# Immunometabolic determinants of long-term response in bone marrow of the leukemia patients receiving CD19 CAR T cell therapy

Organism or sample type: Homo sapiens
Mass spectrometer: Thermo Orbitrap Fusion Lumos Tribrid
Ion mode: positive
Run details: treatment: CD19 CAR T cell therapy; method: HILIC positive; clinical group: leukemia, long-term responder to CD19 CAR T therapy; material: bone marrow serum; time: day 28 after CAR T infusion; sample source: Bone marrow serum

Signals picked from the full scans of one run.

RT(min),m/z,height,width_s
12.93,124.087,4.5e5,12
12.96,144.982,3.6e5,150
12.96,83.060,7.2e5,20
12.97,408.309,2.2e5,129
12.99,74.096,1.0e6,11
12.99,124.087,4.9e5,6
13.01,74.096,8.4e5,2
13.02,250.178,3.1e5,151
13.04,104.107,4.6e5,6
13.06,126.136,8.9e5,24
13.09,162.907,3.4e5,107
13.17,178.288,2.1e5,3
13.19,122.096,3.9e5,59
13.20,74.096,9.5e5,5
13.20,126.136,8.3e5,4
13.21,266.173,3.1e5,107
13.24,126.136,7.7e5,2
13.24,104.107,6.2e5,4
13.26,122.096,3.9e5,4
13.27,83.060,7.4e5,16
13.28,264.173,1.8e5,40
13.29,74.096,1.0e6,5
13.30,104.107,5.3e5,6
13.30,186.995,1.7e5,15
13.32,124.087,5.8e5,19
13.32,178.289,1.7e5,3
13.33,118.086,3.4e5,29
13.37,126.136,8.5e5,8
13.41,74.096,1.1e6,6
13.44,80.131,5.7e5,12
13.44,122.096,4.0e5,8
13.46,124.087,6.1e5,6
13.46,114.091,4.1e5,51
13.49,126.136,9.0e5,6
13.49,104.107,6.6e5,10
13.50,124.087,5.9e5,2
13.54,122.096,4.2e5,5
13.55,81.045,4.3e5,91
13.56,74.096,1.0e6,9
13.57,124.087,6.2e5,6
13.60,83.060,8.2e5,23
13.63,124.087,6.3e5,3
13.64,74.096,1.1e6,5
13.65,104.107,8.4e5,7
13.66,81.045,4.1e5,5
13.68,114.091,4.7e5,9
13.69,74.096,1.1e6,6
13.69,124.087,6.5e5,4
13.70,126.136,9.0e5,11
13.70,178.290,1.6e5,5
13.75,122.096,4.9e5,21
13.78,126.136,8.1e5,5
13.78,124.087,7.2e5,3
13.78,104.107,6.1e5,5
13.79,74.096,1.2e6,2
13.79,83.060,9.2e5,8
13.82,74.096,1.2e6,3
13.82,104.107,1.0e6,2
13.82,83.060,9.2e5,3
13.82,80.131,5.1e5,3
13.84,124.087,7.4e5,6
13.86,114.091,4.5e5,5
13.87,104.107,6.6e5,5
13.91,80.131,5.2e5,9
13.92,247.167,2.2e5,183
13.98,83.060,1.0e6,14
13.98,104.107,5.7e5,5
13.98,114.091,5.2e5,11
13.99,122.096,4.6e5,6
14.00,126.136,8.3e5,10
14.02,104.107,8.1e5,3
14.03,81.045,4.4e5,25
14.04,122.096,4.8e5,11
14.09,178.289,2.5e5,3
14.11,86.096,4.2e5,17
14.11,186.995,2.3e5,5
14.12,104.107,1.1e6,4
14.12,126.136,8.3e5,12
14.12,124.087,7.4e5,11
14.18,81.045,4.6e5,5
14.19,114.091,5.6e5,10
14.20,83.060,1.1e6,9
14.20,74.096,1.1e6,27
14.20,122.096,5.8e5,6
14.20,80.131,5.2e5,26
14.21,104.107,6.7e5,10
14.25,125.107,1.7e6,88
14.28,114.091,5.6e5,9
14.31,83.060,1.0e6,8
14.31,124.087,7.9e5,5
14.33,81.045,4.5e5,12
14.40,186.995,2.0e5,3
14.41,104.107,9.2e5,5
14.41,124.087,8.0e5,6
14.41,126.136,7.7e5,4
14.41,122.096,5.3e5,8
14.43,114.091,6.2e5,3
14.46,83.060,1.1e6,5
14.47,122.096,5.8e5,6
14.47,178.288,1.8e5,6
14.51,114.091,5.4e5,7
14.52,150.099,1.7e5,53
14.55,83.060,1.2e6,4
14.55,104.107,1.0e6,9
14.55,80.131,4.9e5,9
14.58,124.087,8.6e5,6
14.58,264.173,2.6e5,27
14.58,178.288,1.9e5,6
14.59,249.160,2.2e5,91
14.61,83.060,1.1e6,2
14.62,122.096,6.2e5,11
14.63,74.096,1.2e6,21
14.64,124.087,9.2e5,8
14.64,219.057,2.2e5,93
14.65,83.060,1.2e6,4
14.65,114.091,6.0e5,13
14.66,126.136,7.9e5,8
14.73,83.060,1.3e6,5
14.73,220.133,3.4e5,134
14.75,575.255,1.7e5,40
14.76,86.096,5.2e5,32
14.76,186.995,3.1e5,4
14.78,104.107,1.6e6,5
14.78,268.998,6.0e5,4
14.79,126.136,7.1e5,4
14.79,80.131,5.1e5,15
14.79,490.280,3.5e5,105
14.81,280.137,4.3e5,126
14.83,532.251,1.4e6,117
14.83,266.165,5.7e5,114
14.86,126.136,7.4e5,4
14.86,352.321,3.9e5,80
14.86,203.062,3.1e5,89
14.87,104.107,6.9e5,6
14.87,261.160,2.5e5,101
14.87,336.326,1.8e5,81
14.88,178.289,2.9e5,6
14.88,253.020,2.9e5,51
14.88,256.300,1.7e5,117
14.89,279.142,3.5e5,101
14.89,286.098,1.6e5,76
14.90,258.206,2.3e5,89
14.91,292.118,2.0e5,74
14.91,83.060,1.3e6,10
14.92,124.087,9.7e5,4
14.92,280.154,2.9e5,82
14.93,104.107,8.8e5,5
14.93,380.168,4.2e5,103
14.94,460.203,3.8e5,80
14.94,484.254,3.6e5,98
14.94,427.167,2.5e5,59
14.95,210.993,1.5e6,53
14.95,445.177,4.5e5,62
14.95,350.158,3.1e5,89
14.95,338.157,2.9e5,86
14.95,356.168,2.8e5,103
14.95,228.020,2.7e5,132
14.95,664.457,2.3e5,68
14.95,328.110,2.1e5,81
14.95,97.065,1.9e5,77
14.95,267.084,1.8e5,68
14.96,288.253,1.1e6,81
14.96,377.166,8.4e5,104
14.96,253.105,5.4e5,129
14.96,121.065,2.9e5,91
14.96,118.065,2.6e5,73
14.96,147.080,2.4e5,90
14.96,295.137,2.1e5,55
14.96,191.143,1.8e5,36
14.96,438.379,1.8e5,71
14.97,399.251,1.5e6,113
14.97,229.004,6.5e5,47
14.97,533.255,5.3e5,121
14.97,362.157,2.3e5,83
14.97,416.264,2.2e5,63
14.97,537.191,1.8e5,75
